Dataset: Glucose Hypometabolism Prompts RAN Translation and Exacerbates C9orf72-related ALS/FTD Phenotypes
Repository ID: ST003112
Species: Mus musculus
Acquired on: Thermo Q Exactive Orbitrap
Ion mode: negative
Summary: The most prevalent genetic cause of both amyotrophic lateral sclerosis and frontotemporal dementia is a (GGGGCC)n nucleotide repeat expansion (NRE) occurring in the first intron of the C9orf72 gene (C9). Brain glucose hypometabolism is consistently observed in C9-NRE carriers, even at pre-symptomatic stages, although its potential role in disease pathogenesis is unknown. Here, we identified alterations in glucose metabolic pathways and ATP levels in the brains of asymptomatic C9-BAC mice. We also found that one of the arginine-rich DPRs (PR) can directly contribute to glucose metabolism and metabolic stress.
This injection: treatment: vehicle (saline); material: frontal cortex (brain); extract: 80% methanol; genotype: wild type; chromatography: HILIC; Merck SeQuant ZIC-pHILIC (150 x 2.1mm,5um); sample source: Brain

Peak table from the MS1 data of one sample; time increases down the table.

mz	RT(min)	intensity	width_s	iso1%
207.063	6.44	4.0e4	13	-
146.908	6.47	1.7e5	20	-
289.067	6.47	2.2e4	12	-
220.029	6.49	2.0e4	15	-
118.969	6.49	1.9e4	35	-
246.981	6.51	4.6e4	31	-
299.006	6.51	4.3e4	36	-
322.092	6.51	2.2e4	12	-
125.900	6.51	2.1e4	8	-
164.063	6.51	2.1e4	13	-
262.955	6.51	1.8e4	29	-
229.048	6.53	2.7e4	14	-
193.072	6.56	4.7e4	13	-
204.970	6.56	2.9e4	31	-
187.109	6.56	2.1e4	13	-
162.023	6.58	7.4e4	13	-
135.066	6.58	3.4e4	14	-
352.105	6.58	3.2e4	35	-
115.015	6.58	3.1e4	102	-
128.030	6.58	3.0e4	41	-
141.011	6.58	2.6e4	15	-
328.078	6.58	2.3e4	12	-
246.075	6.60	2.2e5	14	11
181.009	6.60	6.4e4	34	-
119.030	6.60	3.4e4	60	-
213.017	6.60	3.2e4	13	-
249.049	6.60	2.0e4	13	-
179.046	6.60	2.0e4	107	-
222.030	6.60	1.9e4	13	-
147.045	6.62	9.8e4	13	11
158.046	6.62	9.3e4	16	-
351.133	6.62	5.9e4	9	-
338.037	6.62	5.8e4	17	-
260.059	6.62	3.7e4	17	-
338.088	6.62	2.7e4	16	-
164.079	6.64	4.7e4	13	-
164.064	6.64	4.7e4	14	-
340.924	6.64	4.1e4	35	-
125.900	6.64	3.3e4	10	-
149.057	6.64	2.7e4	13	-
